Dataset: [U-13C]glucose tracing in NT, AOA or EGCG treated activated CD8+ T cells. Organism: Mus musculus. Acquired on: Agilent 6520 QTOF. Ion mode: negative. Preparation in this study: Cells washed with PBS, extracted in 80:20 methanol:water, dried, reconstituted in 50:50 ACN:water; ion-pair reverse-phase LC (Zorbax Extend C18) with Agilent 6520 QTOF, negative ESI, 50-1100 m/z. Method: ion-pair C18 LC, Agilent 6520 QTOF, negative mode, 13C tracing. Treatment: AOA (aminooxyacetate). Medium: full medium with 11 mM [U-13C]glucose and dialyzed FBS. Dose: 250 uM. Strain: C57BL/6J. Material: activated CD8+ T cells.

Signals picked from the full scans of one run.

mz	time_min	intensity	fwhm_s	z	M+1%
218.989	0.08	1.3e3	2	-	-
301.000	0.09	1.2e3	1	-	-
218.994	0.09	1.2e3	3	-	-
351.002	0.10	1.1e3	1	-	-
307.006	0.11	1.3e3	2	-	-
273.011	0.11	1.2e3	5	-	-
319.003	0.11	1.2e3	1	-	-
268.997	0.12	1.3e3	7	-	-
247.000	0.12	1.2e3	6	-	-
180.988	0.13	1.3e3	16	-	-
385.004	0.13	1.2e3	2	-	-
357.003	0.13	1.2e3	10	-	-
361.001	0.14	1.2e3	5	-	-
391.004	0.15	1.1e3	3	-	-
375.004	0.15	1.2e3	7	-	-
341.000	0.16	1.6e3	5	-	-
301.000	0.17	1.1e3	3	-	-
373.004	0.17	1.6e3	9	-	-
324.999	0.18	1.2e3	6	-	-
280.997	0.18	1.2e3	1	-	-
343.000	0.19	1.3e3	2	-	-
351.004	0.19	1.2e3	2	-	-
337.007	0.19	1.6e3	4	-	-
341.003	0.21	1.5e3	12	-	-
162.989	0.21	1.3e3	7	-	-
391.000	0.21	1.3e3	4	-	-
413.007	0.21	1.2e3	21	-	-
437.010	0.22	1.2e3	27	-	-
323.005	0.22	1.3e3	4	-	-
218.992	0.22	1.2e3	7	-	-
317.007	0.22	1.2e3	6	-	-
360.998	0.22	1.2e3	4	-	-
319.001	0.23	1.3e3	12	-	-
268.997	0.24	1.2e3	2	-	-
281.000	0.24	1.1e3	4	-	-
241.007	0.24	1.9e3	10	-	-
323.008	0.24	1.5e3	15	-	-
321.007	0.24	1.2e3	9	-	-
244.993	0.25	2.0e3	14	-	-
244.995	0.25	1.6e3	2	-	-
351.001	0.25	1.3e3	3	-	-
325.003	0.25	1.2e3	7	-	-
307.002	0.26	1.4e3	24	-	-
333.003	0.26	1.1e3	9	-	-
419.011	0.26	1.1e3	9	-	-
356.998	0.27	1.2e3	6	-	-
264.994	0.28	1.4e3	7	-	-
250.999	0.28	1.3e3	11	-	-
355.008	0.28	1.4e3	14	-	-
337.008	0.28	1.2e3	10	-	-
218.994	0.28	1.1e3	2	-	-
375.002	0.28	1.2e3	3	-	-
291.004	0.29	1.5e3	10	-	-
343.001	0.30	1.3e3	7	-	-
305.006	0.30	1.2e3	2	-	-
280.996	0.30	1.1e3	7	-	-
230.998	0.30	1.2e3	4	-	-
218.991	0.30	1.1e3	3	-	-
308.998	0.30	1.5e3	3	-	-
247.001	0.30	1.2e3	2	-	-
276.997	0.31	1.6e3	6	-	-
339.005	0.31	1.4e3	8	-	-
375.005	0.32	1.3e3	5	-	-
309.003	0.32	1.4e3	2	-	-
360.998	0.33	1.4e3	5	-	-
180.991	0.33	1.2e3	2	-	-
246.998	0.35	1.2e3	4	-	-
318.998	0.35	1.2e3	2	-	-
264.994	0.35	1.5e3	7	-	-
162.990	0.36	1.3e3	5	-	-
339.001	0.36	1.3e3	8	-	-
421.009	0.36	1.3e3	17	-	-
405.005	0.36	1.2e3	3	-	-
308.998	0.36	1.5e3	2	-	-
321.000	0.36	1.2e3	2	-	-
276.997	0.37	1.7e3	7	-	-
401.010	0.37	1.2e3	4	-	-
230.996	0.37	1.1e3	1	-	-
373.005	0.37	1.5e3	13	-	-
319.003	0.37	1.2e3	13	-	-
305.006	0.38	1.4e3	3	-	-
309.003	0.39	1.3e3	3	-	-
359.001	0.40	1.2e3	13	-	-
241.006	0.41	1.6e3	13	-	-
343.003	0.41	1.4e3	6	-	-
360.999	0.42	1.4e3	6	-	-
391.000	0.42	1.4e3	27	-	-
341.003	0.42	1.5e3	21	-	-
308.997	0.42	1.4e3	2	-	-
375.004	0.43	1.1e3	4	-	-
244.990	0.43	1.9e3	2	-	-
114.992	0.44	2.3e3	45	-	-
218.990	0.45	1.3e3	8	-	-
244.995	0.46	1.4e3	2	-	-
118.992	0.46	1.1e3	29	-	-
264.993	0.46	1.3e3	3	-	-
294.996	0.47	1.1e3	3	-	-
339.000	0.47	1.3e3	2	-	-
218.994	0.47	1.1e3	2	-	-
268.998	0.48	1.2e3	5	-	-
264.992	0.49	1.1e3	2	-	-
256.995	0.50	1.2e3	4	-	-
244.993	0.50	1.8e3	10	-	-
276.996	0.50	1.5e3	13	-	-
162.990	0.50	1.2e3	9	-	-
273.011	0.50	1.5e3	4	-	-
355.008	0.51	1.5e3	10	-	-
339.004	0.51	1.3e3	3	-	-
291.005	0.52	1.7e3	23	-	-
246.999	0.52	1.2e3	9	-	-
359.001	0.52	1.1e3	18	-	-
180.988	0.52	1.2e3	23	-	-
301.001	0.52	1.2e3	4	-	-
223.012	0.52	1.1e3	1	-	-
309.001	0.52	1.4e3	11	-	-
405.007	0.52	1.2e3	17	-	-
395.009	0.52	1.2e3	2	-	-
209.004	0.54	1.6e3	8	-	-
375.005	0.54	1.2e3	5	-	-
387.007	0.54	1.1e3	4	-	-
241.008	0.55	1.6e3	2	-	-
325.001	0.55	1.3e3	18	-	-
373.002	0.56	1.3e3	9	-	-
337.009	0.56	1.1e3	9	-	-
264.998	0.57	1.3e3	7	-	-
246.998	0.57	1.1e3	2	-	-
264.993	0.58	1.4e3	2	-	-
307.001	0.60	1.2e3	8	-	-
301.009	0.60	1.2e3	2	-	-
268.999	0.60	1.1e3	7	-	-
339.003	0.60	1.2e3	9	-	-
305.005	0.60	1.1e3	6	-	-
247.001	0.61	1.3e3	10	-	-
355.010	0.63	1.4e3	10	-	-
308.999	0.63	1.3e3	12	-	-
226.991	0.63	2.8e3	9	-	-
273.011	0.63	1.1e3	6	-	-
357.003	0.64	1.3e3	24	-	-
228.997	0.64	1.2e3	21	-	-
345.003	0.64	1.2e3	5	-	-
176.998	0.64	1.8e3	27	-	-
343.003	0.64	1.5e3	35	-	-
355.006	0.65	1.4e3	1	-	-
296.987	0.67	2.9e3	9	-	-
305.010	0.67	1.1e3	6	-	-
96.968	0.67	1.1e3	28	-	-
273.014	0.68	1.2e3	3	-	-
241.006	0.68	1.8e3	16	-	-
301.003	0.68	1.2e3	22	-	-
323.006	0.69	1.4e3	18	-	-
375.004	0.69	1.2e3	9	-	-
280.996	0.69	1.1e3	4	-	-
373.002	0.69	1.4e3	14	-	-
340.999	0.69	1.2e3	4	-	-
268.994	0.70	1.2e3	4	-	-
244.992	0.71	1.7e3	10	-	-
339.003	0.72	1.3e3	3	-	-
264.994	0.72	1.3e3	5	-	-
341.005	0.72	1.3e3	4	-	-
273.011	0.73	1.3e3	5	-	-
276.995	0.75	1.2e3	4	-	-
100.960	0.75	3.0e3	55	-	-
387.009	0.75	1.2e3	9	-	-
355.007	0.76	1.4e3	14	-	-
291.007	0.76	1.5e3	9	-	-
276.998	0.77	1.3e3	7	-	-
209.004	0.77	1.6e3	13	-	-
341.000	0.77	1.4e3	1	-	-
246.998	0.79	1.1e3	11	-	-
437.010	0.80	1.2e3	11	-	-
201.801	0.81	1.3e3	39	-	-
325.004	0.82	1.1e3	4	-	-
241.008	0.82	1.3e3	2	-	-
264.996	0.84	1.2e3	7	-	-
291.003	0.85	1.1e3	5	-	-
241.004	0.86	1.2e3	1	-	-
118.993	0.89	1.1e3	10	-	-
241.007	0.91	1.4e3	5	-	-
291.007	0.93	1.1e3	2	-	-
241.005	0.94	1.4e3	6	-	-
323.005	0.96	1.2e3	2	-	-
367.001	0.99	1.2e3	4	-	-
241.004	1.01	1.2e3	2	-	-
114.992	1.02	2.2e3	28	-	-
264.996	1.03	1.2e3	7	-	-
375.002	1.03	1.2e3	15	-	-
373.002	1.04	1.1e3	13	-	-
373.005	1.05	1.3e3	7	-	-
361.000	1.06	1.5e3	38	-	-
264.992	1.06	1.6e3	8	-	-
246.998	1.06	1.4e3	5	-	-
455.002	1.06	1.2e3	2	-	-
226.989	1.07	1.9e3	6	-	-
378.999	1.07	1.2e3	8	-	-
337.007	1.07	1.2e3	8	-	-
323.005	1.08	1.6e3	10	-	-
357.001	1.08	1.3e3	6	-	-
241.007	1.08	1.3e3	5	-	-
209.004	1.08	1.3e3	8	-	-
405.008	1.09	1.1e3	25	-	-
